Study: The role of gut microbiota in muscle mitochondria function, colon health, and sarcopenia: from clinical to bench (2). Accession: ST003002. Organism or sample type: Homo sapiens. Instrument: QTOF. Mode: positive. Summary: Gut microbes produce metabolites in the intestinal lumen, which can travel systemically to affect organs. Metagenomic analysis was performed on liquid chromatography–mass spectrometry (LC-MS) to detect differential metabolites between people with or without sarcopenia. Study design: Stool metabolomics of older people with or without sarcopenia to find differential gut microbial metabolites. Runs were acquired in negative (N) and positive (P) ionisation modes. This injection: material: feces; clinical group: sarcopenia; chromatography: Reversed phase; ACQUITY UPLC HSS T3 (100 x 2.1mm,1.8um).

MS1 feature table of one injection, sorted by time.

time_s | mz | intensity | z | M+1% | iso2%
507 | 545.343 | 4.0e2 | - | - | -
508 | 439.320 | 3.8e2 | - | - | -
509 | 256.964 | 9.0e2 | - | - | -
509 | 497.359 | 5.0e2 | - | - | -
509 | 475.341 | 1.3e3 | 1 | 37 | -
509 | 457.366 | 1.0e3 | 1 | 35 | -
509 | 356.352 | 9.3e2 | - | - | -
509 | 415.320 | 6.1e2 | - | - | -
509 | 918.699 | 5.5e2 | - | - | -
509 | 328.247 | 3.3e2 | - | - | -
509 | 240.988 | 3.1e2 | - | - | -
510 | 457.331 | 1.3e3 | 1 | 33 | -
510 | 473.325 | 8.0e2 | - | - | -
510 | 142.976 | 6.0e2 | - | - | -
510 | 392.254 | 5.9e2 | - | - | -
510 | 454.293 | 4.1e2 | - | - | -
510 | 466.352 | 3.8e2 | - | - | -
510 | 158.997 | 3.5e2 | - | - | -
510 | 251.200 | 3.2e2 | - | - | -
511 | 124.024 | 7.6e2 | - | - | -
511 | 157.018 | 6.6e2 | - | - | -
511 | 295.227 | 5.4e2 | - | - | -
511 | 531.327 | 3.6e2 | - | - | -
511 | 415.211 | 1.0e3 | - | - | -
511 | 437.194 | 4.8e2 | - | - | -
512 | 281.247 | 8.2e2 | - | - | -
513 | 517.348 | 6.3e2 | - | - | -
513 | 320.228 | 3.3e2 | - | - | -
513 | 555.259 | 7.7e2 | - | - | -
513 | 321.240 | 4.3e2 | - | - | -
513 | 346.258 | 3.3e2 | - | - | -
514 | 525.401 | 8.8e2 | - | - | -
514 | 314.268 | 8.3e2 | - | - | -
514 | 89.060 | 3.0e2 | - | - | -
514 | 503.420 | 1.6e3 | 1 | 37 | -
514 | 296.258 | 8.3e2 | - | - | -
514 | 351.214 | 3.8e2 | - | - | -
514 | 81.070 | 3.4e2 | - | - | -
514 | 479.336 | 2.7e2 | - | - | -
515 | 325.237 | 9.4e2 | - | - | -
515 | 140.002 | 1.6e3 | - | - | -
515 | 180.978 | 1.2e3 | - | - | -
515 | 101.950 | 1.0e3 | - | - | -
515 | 347.220 | 7.6e2 | - | - | -
515 | 262.981 | 6.7e2 | - | - | -
515 | 307.226 | 4.7e2 | - | - | -
515 | 229.141 | 3.8e2 | - | - | -
515 | 82.999 | 3.0e2 | - | - | -
516 | 441.335 | 8.1e2 | - | - | -
516 | 333.203 | 4.2e2 | - | - | -
516 | 635.393 | 4.2e2 | - | - | -
516 | 453.336 | 3.5e2 | - | - | -
516 | 80.948 | 3.4e2 | - | - | -
516 | 531.327 | 2.8e2 | - | - | -
517 | 454.389 | 3.6e2 | - | - | -
518 | 245.151 | 8.9e2 | - | - | -
518 | 445.331 | 3.9e2 | - | - | -
519 | 304.300 | 5.2e2 | - | - | -
519 | 694.139 | 2.6e2 | - | - | -
519 | 526.430 | 3.2e2 | - | - | -
520 | 309.205 | 5.9e2 | - | - | -
520 | 479.335 | 3.4e2 | - | - | -
520 | 157.974 | 5.7e2 | - | - | -
520 | 591.385 | 2.5e2 | - | - | -
521 | 293.211 | 4.6e2 | - | - | -
521 | 417.297 | 3.0e2 | - | - | -
522 | 444.356 | 5.9e2 | - | - | -
522 | 423.361 | 4.4e2 | - | - | -
522 | 587.356 | 3.8e2 | - | - | -
522 | 376.321 | 8.8e2 | - | - | -
522 | 609.338 | 5.7e2 | - | - | -
523 | 635.393 | 7.6e2 | 1 | 59 | -
523 | 657.375 | 3.8e2 | - | - | -
523 | 165.090 | 3.5e2 | - | - | -
524 | 501.354 | 1.4e3 | 1 | 37 | -
524 | 291.194 | 4.4e2 | - | - | -
524 | 482.405 | 3.0e2 | - | - | -
524 | 461.361 | 5.0e2 | - | - | -
524 | 95.085 | 3.3e2 | - | - | -
524 | 575.390 | 2.6e2 | - | - | -
525 | 443.351 | 1.7e3 | - | - | -
525 | 279.232 | 1.3e3 | - | - | -
525 | 335.219 | 3.7e2 | - | - | -
525 | 89.060 | 2.6e2 | - | - | -
526 | 337.235 | 8.5e2 | - | - | -
526 | 503.334 | 5.8e2 | - | - | -
526 | 437.340 | 5.8e2 | - | - | -
526 | 496.341 | 5.0e2 | - | - | -
526 | 357.278 | 4.5e2 | - | - | -
526 | 517.314 | 3.2e2 | - | - | -
526 | 591.384 | 2.8e2 | - | - | -
526 | 463.341 | 2.7e2 | - | - | -
527 | 319.224 | 1.6e3 | - | - | -
527 | 407.331 | 6.0e2 | - | - | -
527 | 571.331 | 4.7e2 | - | - | -
527 | 515.295 | 4.6e2 | - | - | -
527 | 309.257 | 3.9e2 | - | - | -
527 | 433.339 | 3.3e2 | - | - | -
527 | 81.070 | 3.2e2 | - | - | -
527 | 499.376 | 2.9e2 | - | - | -
527 | 454.388 | 7.5e2 | - | - | -
527 | 327.268 | 3.4e2 | - | - | -
527 | 251.200 | 2.8e2 | - | - | -
528 | 641.401 | 5.5e2 | - | - | -
528 | 189.128 | 3.0e2 | - | - | -
528 | 487.374 | 2.8e2 | - | - | -
528 | 332.279 | 4.5e2 | - | - | -
528 | 311.223 | 3.7e2 | - | - | -
529 | 601.417 | 3.5e2 | - | - | -
530 | 600.416 | 4.6e2 | - | - | -
530 | 381.346 | 2.8e2 | - | - | -
531 | 460.114 | 6.0e2 | - | - | -
532 | 450.297 | 6.0e2 | - | - | -
532 | 575.391 | 2.8e2 | - | - | -
532 | 449.371 | 1.1e3 | - | - | -
532 | 409.378 | 2.8e2 | - | - | -
533 | 454.388 | 1.3e3 | - | - | -
533 | 398.253 | 1.3e3 | 1 | 26 | -
533 | 403.209 | 4.6e2 | - | - | -
533 | 549.375 | 2.9e2 | - | - | -
534 | 89.060 | 2.9e2 | - | - | -
534 | 526.430 | 2.9e2 | - | - | -
534 | 529.349 | 3.6e2 | - | - | -
534 | 207.158 | 2.6e2 | - | - | -
535 | 303.231 | 6.0e2 | - | - | -
536 | 515.334 | 7.4e2 | - | - | -
536 | 322.273 | 3.6e2 | - | - | -
536 | 475.341 | 4.3e2 | - | - | -
536 | 311.221 | 2.6e2 | - | - | -
537 | 583.290 | 6.3e2 | 1 | 44 | -
537 | 517.435 | 4.0e2 | - | - | -
537 | 581.344 | 1.1e3 | 1 | 33 | -
537 | 523.343 | 4.6e2 | - | - | -
537 | 80.948 | 3.6e2 | - | - | -
538 | 81.070 | 2.9e2 | - | - | -
538 | 482.405 | 2.6e2 | - | - | -
538 | 389.266 | 6.7e2 | - | - | -
538 | 570.456 | 2.6e2 | - | - | -
539 | 480.308 | 5.3e2 | - | - | -
539 | 367.284 | 1.2e3 | - | - | -
540 | 381.278 | 5.1e2 | - | - | -
540 | 337.252 | 1.5e3 | 1 | 25 | -
540 | 455.352 | 1.1e3 | 1 | 37 | -
540 | 109.101 | 7.8e2 | - | - | -
540 | 309.258 | 6.0e2 | - | - | -
540 | 518.419 | 4.0e2 | - | - | -
540 | 95.085 | 4.0e2 | - | - | -
540 | 561.332 | 4.0e2 | - | - | -
541 | 217.159 | 5.8e2 | - | - | -
541 | 401.320 | 1.2e3 | 1 | 36 | -
541 | 203.179 | 1.1e3 | - | - | -
541 | 355.263 | 9.4e2 | - | - | -
541 | 363.268 | 7.2e2 | - | - | -
542 | 438.298 | 8.2e2 | - | - | -
542 | 438.133 | 7.6e2 | - | - | -
543 | 526.431 | 3.2e2 | - | - | -
543 | 611.285 | 1.4e3 | 1 | 33 | -
543 | 581.274 | 3.8e2 | - | - | -
543 | 205.158 | 3.7e2 | - | - | -
543 | 457.279 | 3.6e2 | - | - | -
544 | 597.375 | 1.2e3 | 1 | 39 | -
544 | 452.321 | 5.1e2 | - | - | -
544 | 293.211 | 3.7e2 | - | - | -
544 | 158.964 | 3.3e2 | - | - | -
545 | 618.425 | 4.3e2 | - | - | -
546 | 457.366 | 5.8e2 | - | - | -
546 | 335.219 | 4.1e2 | - | - | -
546 | 600.416 | 3.1e2 | - | - | -
547 | 321.240 | 4.0e2 | - | - | -
547 | 481.293 | 3.2e2 | - | - | -
547 | 351.215 | 2.6e2 | - | - | -
547 | 473.362 | 6.1e2 | - | - | -
547 | 322.274 | 4.3e2 | - | - | -
547 | 503.334 | 3.6e2 | - | - | -
547 | 517.314 | 3.5e2 | - | - | -
547 | 575.391 | 3.3e2 | - | - | -
547 | 515.333 | 3.0e2 | - | - | -
547 | 229.141 | 2.9e2 | - | - | -
548 | 425.373 | 8.2e2 | - | - | -
548 | 337.235 | 5.3e2 | - | - | -
548 | 553.279 | 4.1e2 | - | - | -
548 | 333.203 | 3.8e2 | - | - | -
548 | 475.341 | 3.5e2 | - | - | -
548 | 501.318 | 2.7e2 | - | - | -
548 | 447.355 | 6.3e2 | - | - | -
548 | 277.215 | 2.6e2 | - | - | -
548 | 482.403 | 2.4e2 | - | - | -
549 | 319.224 | 1.2e3 | - | - | -
549 | 431.313 | 3.7e2 | - | - | -
550 | 425.341 | 1.5e3 | - | - | -
550 | 373.274 | 1.1e3 | - | - | -
550 | 499.375 | 7.8e2 | - | - | -
550 | 471.308 | 2.6e2 | - | - | -
550 | 80.948 | 3.6e2 | - | - | -
550 | 570.915 | 3.1e2 | - | - | -
551 | 104.993 | 7.3e2 | - | - | -
551 | 330.337 | 3.1e2 | - | - | -
551 | 158.964 | 2.9e2 | - | - | -
551 | 280.236 | 2.5e2 | - | - | -
551 | 561.332 | 1.5e3 | 1 | 43 | -
